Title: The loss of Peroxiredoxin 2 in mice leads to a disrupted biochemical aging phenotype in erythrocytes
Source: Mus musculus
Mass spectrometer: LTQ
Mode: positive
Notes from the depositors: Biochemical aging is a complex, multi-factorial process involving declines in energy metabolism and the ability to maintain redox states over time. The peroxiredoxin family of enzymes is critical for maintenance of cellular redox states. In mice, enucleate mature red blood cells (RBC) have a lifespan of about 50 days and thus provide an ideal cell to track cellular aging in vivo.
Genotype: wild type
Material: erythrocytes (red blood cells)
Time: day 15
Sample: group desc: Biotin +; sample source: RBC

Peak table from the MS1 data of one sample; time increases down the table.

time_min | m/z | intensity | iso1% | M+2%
4.87 | 625.3 | 6.2e4 | - | -
4.87 | 702.9 | 4.0e4 | - | -
4.87 | 715.4 | 3.8e4 | - | -
4.87 | 701.9 | 3.6e4 | - | -
4.87 | 709.7 | 3.1e4 | - | -
4.87 | 611.0 | 2.3e4 | - | -
4.87 | 867.1 | 2.1e4 | - | -
4.87 | 459.3 | 1.8e4 | - | -
4.87 | 449.8 | 1.1e4 | - | -
4.87 | 128.3 | 1.0e4 | - | -
4.87 | 620.8 | 8.9e3 | - | -
4.87 | 466.0 | 8.0e3 | - | -
4.88 | 637.3 | 7.2e4 | - | -
4.88 | 129.1 | 5.2e4 | - | -
4.88 | 725.4 | 4.2e4 | - | -
4.88 | 741.5 | 3.3e4 | - | -
4.88 | 734.6 | 2.4e4 | - | -
4.88 | 662.4 | 2.1e4 | - | -
4.88 | 629.7 | 1.7e4 | - | -
4.88 | 309.1 | 1.3e4 | - | -
4.88 | 132.2 | 1.2e4 | - | -
4.88 | 479.2 | 7.9e3 | - | -
4.88 | 644.3 | 4.7e4 | - | -
4.88 | 563.2 | 2.9e4 | - | -
4.88 | 648.2 | 2.7e4 | - | -
4.88 | 580.2 | 2.6e4 | - | -
4.88 | 762.4 | 2.6e4 | - | -
4.88 | 763.9 | 2.0e4 | - | -
4.88 | 903.1 | 1.3e4 | - | -
4.88 | 428.2 | 9.0e3 | - | -
4.88 | 672.3 | 8.6e3 | - | -
4.89 | 223.1 | 7.0e4 | - | -
4.89 | 666.1 | 1.1e4 | - | -
4.90 | 415.5 | 1.9e4 | - | -
4.90 | 144.2 | 1.0e4 | - | -
4.90 | 343.2 | 3.9e4 | - | -
4.90 | 424.2 | 1.3e4 | - | -
4.90 | 414.3 | 8.3e3 | - | -
4.91 | 437.1 | 1.0e4 | - | -
4.91 | 376.2 | 9.6e3 | - | -
4.92 | 255.2 | 4.3e4 | - | -
4.92 | 691.3 | 3.1e4 | 39 | 24
4.92 | 250.0 | 2.9e4 | - | -
4.92 | 284.1 | 2.8e4 | - | -
4.92 | 686.2 | 2.2e4 | - | -
4.92 | 680.3 | 1.5e4 | - | -
4.92 | 688.5 | 1.2e4 | - | -
4.92 | 575.2 | 1.0e4 | - | -
4.92 | 194.4 | 3.2e4 | - | -
4.92 | 636.5 | 2.6e4 | - | -
4.92 | 661.1 | 2.0e4 | - | -
4.92 | 605.9 | 1.3e4 | - | -
4.92 | 488.2 | 1.2e4 | - | -
4.92 | 664.4 | 1.1e4 | - | -
4.92 | 483.5 | 8.2e3 | - | -
4.93 | 262.0 | 5.6e4 | - | -
4.93 | 267.2 | 3.8e4 | - | -
4.93 | 654.8 | 2.4e4 | - | -
4.93 | 526.2 | 2.3e4 | - | -
4.93 | 722.5 | 1.3e4 | 61 | -
4.93 | 685.2 | 1.0e4 | - | -
4.93 | 414.0 | 9.5e3 | - | -
4.94 | 547.3 | 6.7e4 | 35 | -
4.94 | 503.3 | 5.7e4 | 26 | -
4.94 | 220.1 | 2.6e4 | - | -
4.94 | 333.2 | 2.5e4 | - | -
4.94 | 619.9 | 1.3e4 | - | -
4.94 | 660.2 | 8.9e3 | - | -
4.94 | 403.0 | 5.8e4 | - | -
4.94 | 586.3 | 5.4e4 | 40 | -
4.94 | 591.4 | 5.3e4 | 28 | -
4.94 | 386.2 | 2.6e4 | - | -
4.94 | 811.8 | 2.2e4 | - | -
4.94 | 405.2 | 1.9e4 | - | -
4.94 | 769.6 | 1.0e4 | - | -
4.94 | 117.2 | 1.0e4 | - | -
4.94 | 434.5 | 1.0e4 | - | -
4.94 | 443.5 | 1.0e4 | - | -
4.95 | 356.1 | 6.3e4 | 34 | -
4.95 | 399.2 | 6.2e4 | - | -
4.95 | 244.2 | 4.4e4 | - | -
4.95 | 416.5 | 2.1e4 | - | -
4.95 | 635.5 | 1.6e4 | - | -
4.95 | 675.5 | 1.1e4 | - | -
4.95 | 474.6 | 9.5e3 | - | -
4.95 | 792.1 | 8.0e3 | - | -
4.95 | 818.8 | 7.9e3 | - | -
4.96 | 518.2 | 2.8e4 | 39 | -
4.96 | 444.1 | 2.2e4 | - | -
4.96 | 435.4 | 2.0e4 | - | -
4.96 | 948.0 | 1.9e4 | 52 | -
4.96 | 835.7 | 1.6e4 | - | -
4.96 | 674.3 | 1.5e4 | - | -
4.96 | 473.4 | 1.5e4 | - | -
4.96 | 449.4 | 1.5e4 | - | -
4.96 | 482.2 | 9.9e3 | - | -
4.96 | 389.1 | 4.8e4 | - | -
4.96 | 352.2 | 4.6e4 | - | -
4.96 | 388.2 | 3.0e4 | - | -
4.96 | 544.2 | 2.0e4 | 35 | -
4.96 | 160.3 | 2.0e4 | - | -
4.96 | 452.3 | 1.9e4 | - | -
4.96 | 610.5 | 1.2e4 | - | -
4.96 | 673.1 | 1.2e4 | - | -
4.96 | 462.0 | 9.8e3 | - | -
4.96 | 451.8 | 9.1e3 | - | -
4.96 | 615.5 | 8.8e3 | - | -
4.96 | 463.1 | 7.9e3 | - | -
4.97 | 345.0 | 6.5e4 | - | -
4.97 | 350.2 | 2.4e4 | - | -
4.97 | 113.2 | 1.6e4 | - | -
4.97 | 486.2 | 8.5e3 | - | -
4.98 | 362.1 | 2.1e4 | - | -
4.98 | 520.2 | 1.4e4 | - | -
4.99 | 406.0 | 9.9e3 | - | -
4.99 | 678.3 | 8.2e3 | - | -
4.99 | 603.4 | 8.1e3 | - | -
4.99 | 525.2 | 1.7e4 | - | -
4.99 | 524.1 | 1.7e4 | - | -
4.99 | 507.4 | 1.4e4 | - | -
4.99 | 809.9 | 1.2e4 | - | -
5.00 | 576.2 | 3.4e4 | 42 | -
5.00 | 500.3 | 2.6e4 | 41 | -
5.00 | 505.4 | 2.4e4 | - | -
5.00 | 522.9 | 2.1e4 | - | -
5.00 | 807.1 | 1.9e4 | - | -
5.00 | 303.2 | 1.9e4 | - | -
5.00 | 522.1 | 1.8e4 | - | -
5.00 | 521.1 | 1.7e4 | - | -
5.00 | 608.3 | 1.1e4 | - | -
5.01 | 311.2 | 6.9e4 | - | -
5.01 | 328.1 | 5.0e4 | - | -
5.01 | 835.0 | 2.6e4 | - | -
5.01 | 242.2 | 2.1e4 | - | -
5.01 | 706.3 | 1.9e4 | - | -
5.01 | 711.3 | 1.7e4 | - | -
5.01 | 637.4 | 1.4e4 | - | -
5.01 | 552.2 | 1.2e4 | - | -
5.01 | 573.4 | 1.1e4 | - | -
5.01 | 661.2 | 8.7e3 | - | -
5.01 | 702.2 | 8.1e3 | - | -
5.01 | 512.2 | 3.1e4 | - | -
5.01 | 676.3 | 1.2e4 | - | -
5.01 | 677.3 | 1.0e4 | - | -
5.01 | 584.5 | 7.9e3 | - | -
5.01 | 675.2 | 7.9e3 | - | -
5.02 | 517.4 | 1.8e4 | - | -
5.02 | 471.2 | 1.4e4 | - | -
5.03 | 437.2 | 4.0e4 | 28 | -
5.03 | 272.1 | 3.7e4 | - | -
5.03 | 342.2 | 2.8e4 | - | -
5.03 | 671.4 | 1.1e4 | - | -
5.03 | 156.3 | 1.0e4 | - | -
5.03 | 468.2 | 9.9e3 | - | -
5.03 | 566.2 | 9.4e3 | - | -
5.03 | 652.4 | 8.8e3 | - | -
5.04 | 247.2 | 5.1e4 | - | -
5.04 | 431.3 | 2.3e4 | - | -
5.04 | 465.3 | 1.7e4 | - | -
5.04 | 578.3 | 1.6e4 | - | -
5.04 | 362.2 | 1.5e4 | - | -
5.04 | 541.3 | 1.0e4 | - | -
5.04 | 570.5 | 3.1e4 | - | -
5.04 | 390.4 | 2.6e4 | - | -
5.04 | 458.2 | 2.1e4 | - | -
5.04 | 714.2 | 1.5e4 | - | -
5.04 | 424.2 | 1.1e4 | - | -
5.04 | 801.5 | 1.1e4 | - | -
5.05 | 372.3 | 7.1e4 | - | -
5.05 | 326.4 | 6.7e4 | - | -
5.05 | 243.2 | 5.1e4 | - | -
5.05 | 690.3 | 3.6e4 | - | -
5.05 | 373.3 | 3.0e4 | - | -
5.05 | 691.8 | 2.4e4 | - | -
5.05 | 371.3 | 1.7e4 | - | -
5.05 | 689.4 | 1.7e4 | - | -
5.05 | 693.4 | 1.6e4 | 64 | -
5.05 | 511.3 | 1.0e4 | - | -
5.05 | 154.2 | 8.1e3 | - | -
5.06 | 600.2 | 7.2e4 | 33 | -
5.06 | 556.2 | 4.6e4 | 34 | -
5.06 | 605.4 | 4.6e4 | 47 | 29
5.06 | 644.3 | 4.3e4 | 29 | -
5.06 | 561.4 | 3.8e4 | 32 | -
5.06 | 649.3 | 3.4e4 | 50 | -
5.06 | 811.9 | 3.2e4 | - | -
5.06 | 159.1 | 2.7e4 | - | -
5.06 | 834.4 | 2.7e4 | - | -
5.06 | 658.1 | 1.4e4 | - | -
5.06 | 717.1 | 1.2e4 | - | -
5.06 | 654.9 | 1.1e4 | - | -
5.06 | 481.3 | 1.0e4 | - | -
5.06 | 214.3 | 5.9e4 | - | -
5.06 | 398.3 | 5.7e4 | - | -
5.06 | 263.3 | 5.6e4 | - | -
5.06 | 686.2 | 4.1e4 | 57 | -
5.06 | 281.2 | 3.2e4 | - | -
5.06 | 179.1 | 2.3e4 | - | -
5.06 | 662.5 | 2.3e4 | 51 | -
5.06 | 717.6 | 1.8e4 | - | -
